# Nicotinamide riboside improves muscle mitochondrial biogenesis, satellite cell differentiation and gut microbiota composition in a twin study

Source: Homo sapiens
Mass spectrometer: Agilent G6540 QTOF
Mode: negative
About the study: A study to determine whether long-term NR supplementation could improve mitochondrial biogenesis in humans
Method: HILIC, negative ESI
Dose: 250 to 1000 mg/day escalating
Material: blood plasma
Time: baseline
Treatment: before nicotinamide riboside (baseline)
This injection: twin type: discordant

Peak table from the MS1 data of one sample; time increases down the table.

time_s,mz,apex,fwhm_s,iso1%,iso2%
127,921.000,9.4e2,15,-,-
128,356.991,1.5e3,11,-,-
128,508.992,1.3e3,28,-,-
128,652.996,1.1e3,16,-,-
128,388.992,1.1e3,10,-,-
128,316.992,1.1e3,13,-,-
128,180.989,1.0e3,34,-,-
128,404.999,1.0e3,6,-,-
128,809.004,9.5e2,43,-,-
128,332.997,1.3e3,28,-,-
128,600.989,1.2e3,5,-,-
128,462.993,1.2e3,4,-,-
128,448.995,1.1e3,12,-,-
128,814.995,1.1e3,15,-,-
129,320.994,1.3e3,24,-,-
129,659.002,1.2e3,61,-,-
129,362.993,1.1e3,9,-,-
129,695.001,1.1e3,12,-,-
129,741.005,1.1e3,31,-,-
129,710.994,1.1e3,9,-,-
129,280.985,1.0e3,5,-,-
129,743.001,1.0e3,22,-,-
130,584.999,1.0e3,7,-,-
130,815.009,1.0e3,15,-,-
130,622.996,1.0e3,20,-,-
130,702.999,9.6e2,21,-,-
131,594.996,1.5e3,43,-,-
131,422.997,1.4e3,34,-,-
131,506.994,1.3e3,20,-,-
131,424.991,1.3e3,13,-,-
131,627.001,1.1e3,13,-,-
131,711.005,1.1e3,47,-,-
131,442.994,1.0e3,20,-,-
131,482.994,1.4e3,25,-,-
131,360.995,1.2e3,15,-,-
131,642.996,1.1e3,32,-,-
131,725.005,9.9e2,29,-,-
131,282.996,9.6e2,7,-,-
132,346.996,1.5e3,3,-,-
132,256.986,1.3e3,8,-,-
132,499.000,1.3e3,18,-,-
132,406.994,1.2e3,29,-,-
132,230.987,1.2e3,24,-,-
132,593.006,1.2e3,2,-,-
132,402.997,1.1e3,18,-,-
132,588.999,1.1e3,10,-,-
132,292.994,1.1e3,5,-,-
132,476.997,1.0e3,3,-,-
132,538.991,9.6e2,7,-,-
132,512.997,1.3e3,48,-,-
132,352.990,1.1e3,6,-,-
132,598.994,1.0e3,6,-,-
132,773.004,1.0e3,11,-,-
133,366.997,1.2e3,14,-,-
133,414.993,9.9e2,10,-,-
133,446.996,9.8e2,28,-,-
134,392.990,1.2e3,26,-,-
134,638.997,1.1e3,34,-,-
134,704.998,1.3e3,53,-,-
134,384.989,1.1e3,6,-,-
134,312.989,9.6e2,4,-,-
134,677.001,9.5e2,18,-,-
135,318.992,1.1e3,4,-,-
135,732.998,1.1e3,12,-,-
135,701.002,9.9e2,53,-,-
136,274.991,1.4e3,10,-,-
136,248.961,1.3e3,19,-,-
136,348.996,1.0e3,13,-,-
136,372.994,9.6e2,6,-,-
136,554.999,1.4e3,29,-,-
136,537.001,1.3e3,17,-,-
136,677.009,1.1e3,7,-,-
136,478.991,1.1e3,10,-,-
136,574.998,1.1e3,13,-,-
136,793.005,1.0e3,35,-,-
136,302.988,9.9e2,9,-,-
136,364.995,9.9e2,13,-,-
137,444.989,1.2e3,27,-,-
137,480.999,1.2e3,20,-,-
137,753.004,1.1e3,52,-,-
137,470.989,1.5e3,10,-,-
137,478.999,1.2e3,18,-,-
137,542.997,1.1e3,13,-,-
137,259.000,1.0e3,9,-,-
137,288.996,9.8e2,9,-,-
137,526.998,9.6e2,6,-,-
138,586.997,1.1e3,7,-,-
138,538.999,1.1e3,6,-,-
138,474.993,1.1e3,18,-,-
138,256.988,1.0e3,12,-,-
138,644.997,1.0e3,24,-,-
138,584.994,9.9e2,9,-,-
139,392.996,1.3e3,12,-,-
139,420.996,1.2e3,26,-,-
139,683.001,1.2e3,20,-,-
139,296.998,1.1e3,18,-,-
139,554.992,1.1e3,5,-,-
139,616.998,1.1e3,42,-,-
139,614.994,1.0e3,5,-,-
139,494.999,9.9e2,15,-,-
139,330.994,9.4e2,12,-,-
139,714.998,1.3e3,6,-,-
139,113.989,9.3e2,32,-,-
140,404.996,1.3e3,10,-,-
140,458.990,1.1e3,6,-,-
140,588.990,1.1e3,12,-,-
140,583.002,1.1e3,2,-,-
140,342.991,1.1e3,3,-,-
140,608.998,1.1e3,23,-,-
140,596.994,1.1e3,4,-,-
140,684.998,9.6e2,20,-,-
140,613.001,1.3e3,35,-,-
140,761.001,1.2e3,10,-,-
140,386.988,1.1e3,7,-,-
140,585.002,1.1e3,10,-,-
140,811.002,1.0e3,17,-,-
140,633.002,1.0e3,9,-,-
140,352.993,9.3e2,5,-,-
141,430.996,1.2e3,26,-,-
141,280.988,1.1e3,9,-,-
141,262.992,1.1e3,3,-,-
141,580.998,9.7e2,14,-,-
142,318.984,1.3e3,4,-,-
142,719.002,1.1e3,30,-,-
142,370.993,1.1e3,13,-,-
142,636.997,1.1e3,4,-,-
142,399.001,1.0e3,6,-,-
142,526.989,9.6e2,4,-,-
142,286.988,1.2e3,12,-,-
142,442.990,1.1e3,6,-,-
142,247.001,1.0e3,5,-,-
143,421.000,1.2e3,8,-,-
143,324.990,1.1e3,4,-,-
143,334.989,1.0e3,10,-,-
143,748.999,1.0e3,37,-,-
143,779.011,9.7e2,11,-,-
143,658.993,9.5e2,15,-,-
143,839.008,9.4e2,27,-,-
143,338.991,1.2e3,3,-,-
143,504.997,1.2e3,27,-,-
143,284.996,1.2e3,10,-,-
143,634.997,1.1e3,22,-,-
143,603.002,1.1e3,15,-,-
143,464.999,1.1e3,4,-,-
143,786.996,1.1e3,26,-,-
143,183.014,1.0e3,5,-,-
144,268.988,1.5e3,10,-,-
144,670.998,1.2e3,44,-,-
145,448.997,1.3e3,20,-,-
145,696.999,1.1e3,28,-,-
145,597.003,1.0e3,6,-,-
145,734.994,9.4e2,8,-,-
145,582.996,1.2e3,18,-,-
145,476.991,1.1e3,21,-,-
145,246.997,1.0e3,13,-,-
146,492.996,1.3e3,38,-,-
146,342.988,1.2e3,6,-,-
146,665.003,1.2e3,50,-,-
146,316.992,1.1e3,13,-,-
146,622.994,1.0e3,17,-,-
146,885.009,9.6e2,20,-,-
147,666.993,9.4e2,7,-,-
147,488.989,1.2e3,10,-,-
147,801.000,1.1e3,13,-,-
147,398.995,1.1e3,8,-,-
147,650.994,1.1e3,3,-,-
147,773.003,1.1e3,45,-,-
147,596.994,9.7e2,3,-,-
148,424.993,1.2e3,15,-,-
148,606.997,1.1e3,33,-,-
148,536.993,1.1e3,4,-,-
148,807.004,1.0e3,34,-,-
148,542.991,1.0e3,8,-,-
148,318.991,1.4e3,6,-,-
148,663.004,1.2e3,18,-,-
148,512.999,1.2e3,28,-,-
148,604.992,9.7e2,4,-,-
148,768.999,9.6e2,18,-,-
149,396.994,1.4e3,53,-,-
149,522.998,1.4e3,26,-,-
149,418.992,1.4e3,64,-,-
149,630.998,1.3e3,49,-,-
149,548.997,1.2e3,45,-,-
149,410.994,1.2e3,28,-,-
149,675.007,1.1e3,6,-,-
149,684.997,1.1e3,12,-,-
149,552.994,1.0e3,17,-,-
150,462.996,1.5e3,22,-,-
150,518.996,1.4e3,51,-,-
150,562.998,1.4e3,24,-,-
150,322.992,1.4e3,35,-,-
150,394.990,1.2e3,7,-,-
150,487.001,1.2e3,8,-,-
150,334.997,1.2e3,4,-,-
150,240.992,1.2e3,18,-,-
150,615.004,1.1e3,17,-,-
150,659.004,1.1e3,9,-,-
150,474.995,1.1e3,11,-,-
150,737.000,1.1e3,42,-,-
150,947.002,9.8e2,14,-,-
150,180.988,9.5e2,39,-,-
150,368.989,1.5e3,31,-,-
150,466.993,1.4e3,10,-,-
150,446.995,1.3e3,40,-,-
150,587.002,1.3e3,7,-,-
150,366.993,1.3e3,19,-,-
150,286.992,1.3e3,9,-,-
150,420.995,1.3e3,22,-,-
150,554.997,1.3e3,13,-,-
150,296.994,1.2e3,22,-,-
150,250.993,1.2e3,24,-,-
150,494.994,1.2e3,28,-,-
150,681.001,1.2e3,7,-,-
150,478.992,1.2e3,10,-,-
150,556.996,1.2e3,41,-,-
150,528.994,1.2e3,19,-,-
150,632.999,1.1e3,40,-,-
150,661.000,1.1e3,31,-,-
150,480.992,1.1e3,15,-,-
150,629.000,1.1e3,13,-,-
150,695.000,9.4e2,17,-,-
150,691.005,9.4e2,11,-,-
151,344.990,1.5e3,4,-,-
151,498.997,1.4e3,31,-,-
151,338.994,1.4e3,13,-,-
151,336.993,1.4e3,22,-,-
151,597.000,1.4e3,10,-,-
151,885.547,1.3e3,5,65,-
151,566.994,1.3e3,18,-,-
151,384.994,1.3e3,32,-,-
151,490.993,1.3e3,17,-,-
151,456.994,1.3e3,83,-,-
151,637.001,1.2e3,57,-,-
151,292.988,1.2e3,30,-,-
151,532.995,1.2e3,32,-,-
151,544.997,1.2e3,28,-,-
151,727.007,1.2e3,12,-,-
151,654.999,1.1e3,67,-,-
151,526.996,1.1e3,9,-,-
151,378.995,1.1e3,17,-,-
151,320.997,1.1e3,18,-,-
151,648.999,1.1e3,64,-,-
151,771.002,1.1e3,35,-,-
151,699.009,9.8e2,6,-,-
151,781.001,9.7e2,70,-,-
151,1034.999,9.4e2,67,-,-
151,312.993,9.4e2,5,-,-
151,426.988,1.3e3,30,-,-
151,334.989,1.3e3,26,-,-
151,354.991,1.3e3,15,-,-
151,382.996,1.3e3,44,-,-
151,530.998,1.2e3,26,-,-
151,598.999,1.2e3,26,-,-
151,402.997,1.2e3,5,-,-
151,570.994,1.2e3,17,-,-
151,414.997,1.2e3,18,-,-
151,360.994,1.2e3,5,-,-
151,699.000,1.1e3,65,-,-
151,792.996,1.1e3,10,-,-
151,765.008,1.1e3,8,37,-
151,735.001,1.0e3,13,-,-
151,901.008,1.0e3,43,-,-
151,412.997,1.0e3,4,-,-
151,676.996,9.5e2,11,-,-
152,226.994,1.4e3,21,-,-
152,332.997,1.3e3,32,-,-
152,482.996,1.3e3,13,-,-
152,619.002,1.2e3,21,-,-
152,298.997,1.2e3,6,-,-
152,465.000,1.2e3,12,-,-
152,460.997,1.1e3,18,-,-
152,576.999,1.1e3,15,-,-
153,392.989,1.4e3,33,-,-
153,380.994,1.4e3,25,-,-
153,683.000,1.4e3,11,-,-
153,500.994,1.3e3,43,-,-
153,472.999,1.3e3,10,-,-
153,644.999,1.2e3,42,-,-
153,416.994,1.2e3,16,-,-
153,282.999,1.1e3,17,-,-
153,751.003,1.0e3,37,-,-
153,746.999,9.7e2,39,-,-
153,757.002,9.6e2,41,-,-
153,656.990,9.3e2,4,-,-
153,306.995,1.4e3,28,-,-
153,318.986,1.4e3,3,-,-
153,538.993,1.1e3,13,-,-
153,130.993,1.1e3,24,-,-
153,766.999,9.5e2,41,-,-
154,534.997,1.5e3,70,-,-
154,616.994,1.2e3,15,-,-
154,421.000,1.1e3,5,-,-
154,352.990,1.1e3,14,-,-
154,259.003,1.0e3,5,-,-
154,716.996,1.0e3,31,-,-
154,590.991,9.9e2,15,-,-
154,745.000,1.1e3,40,-,-
154,620.996,1.1e3,57,-,-
154,651.003,9.7e2,8,-,-
154,808.994,9.5e2,7,-,-
155,372.994,1.2e3,25,-,-
155,640.996,1.1e3,30,-,-
155,298.993,9.9e2,6,-,-
156,476.995,1.5e3,6,-,-
156,412.989,1.2e3,5,-,-
156,496.993,1.1e3,9,-,-
156,430.997,1.1e3,6,-,-
156,284.996,9.5e2,12,-,-
156,400.991,1.5e3,14,-,-
156,342.030,1.5e3,11,-,-
156,312.990,1.2e3,20,-,-
156,669.007,1.1e3,8,-,-
156,304.997,1.1e3,8,-,-
156,752.996,1.0e3,6,-,-
156,262.994,1.0e3,20,-,-
157,595.001,1.1e3,12,-,-
157,705.003,1.1e3,21,-,-
157,414.994,1.1e3,15,-,-
157,510.997,1.1e3,35,-,-
157,364.994,1.0e3,28,-,-
157,832.998,9.7e2,18,-,-
157,328.988,9.5e2,3,-,-
157,274.991,9.4e2,17,-,-
158,444.988,1.4e3,6,-,-
158,486.994,1.3e3,17,-,-
158,658.996,1.1e3,7,-,-
158,652.999,9.3e2,17,-,-
158,614.997,1.5e3,10,-,-
158,600.992,1.3e3,6,-,-
158,775.003,1.0e3,37,-,-
158,811.002,1.0e3,31,-,-
158,424.993,9.7e2,4,-,-
158,903.010,9.4e2,43,-,-
159,466.998,1.2e3,6,-,-
159,558.999,1.1e3,7,-,-
159,702.997,1.0e3,18,-,-
159,520.997,1.2e3,90,-,-
159,514.995,1.2e3,34,-,-
159,626.998,1.1e3,21,-,-
159,725.001,1.0e3,7,-,-
159,801.013,1.0e3,5,-,-
159,641.004,9.7e2,5,-,-
159,668.996,9.7e2,17,-,-
159,340.994,9.3e2,7,-,-
160,348.994,1.2e3,29,-,-
160,592.999,1.1e3,28,-,-
160,825.001,9.4e2,14,-,-
161,402.992,1.3e3,14,-,-
161,580.996,1.3e3,25,-,-
161,290.991,1.2e3,2,-,-
161,410.992,1.2e3,16,-,-
161,542.993,1.0e3,9,-,-
161,685.002,1.0e3,12,-,-
161,574.995,1.0e3,31,-,-
161,280.985,1.0e3,11,-,-
161,418.989,1.0e3,4,-,-
161,601.001,1.0e3,4,-,-
161,394.985,1.5e3,10,-,-
161,728.994,1.1e3,7,-,-
161,677.000,9.8e2,33,-,-
162,550.994,1.5e3,12,-,-
162,450.994,1.5e3,62,-,-
162,296.996,1.1e3,20,-,-
162,672.999,1.1e3,61,-,-
162,272.996,1.1e3,12,-,-
162,570.992,1.1e3,20,-,-
162,841.000,1.0e3,34,-,-
162,492.992,9.9e2,13,-,-
162,368.991,1.5e3,20,-,-
162,537.001,1.2e3,6,-,-
162,346.994,1.1e3,12,-,-
162,330.989,1.1e3,9,-,-
162,258.998,1.0e3,6,-,-
163,470.990,1.5e3,4,-,-
163,522.996,1.4e3,15,-,-
163,510.992,1.3e3,9,-,-
163,366.989,1.3e3,3,-,-
163,646.998,1.2e3,34,-,-
163,476.991,1.2e3,28,-,-
163,304.994,1.0e3,10,-,-
163,430.994,9.9e2,6,-,-
163,699.001,9.5e2,17,-,-
164,628.997,1.3e3,10,-,-
164,378.995,1.2e3,35,-,-
164,709.000,1.2e3,25,-,-
164,452.994,1.1e3,13,-,-
164,288.995,1.1e3,10,-,-
164,801.002,9.9e2,7,-,-
164,530.993,1.3e3,10,-,-
164,341.000,1.2e3,6,-,-
164,464.999,1.2e3,2,-,-
164,404.994,1.1e3,28,-,-
164,454.994,1.1e3,8,-,-
164,352.992,1.1e3,4,-,-
164,729.004,1.0e3,7,-,-
165,474.991,1.1e3,28,-,-
165,641.004,1.0e3,4,-,-
165,777.003,1.0e3,28,-,-
165,506.992,1.3e3,47,-,-
165,424.989,1.2e3,18,-,-
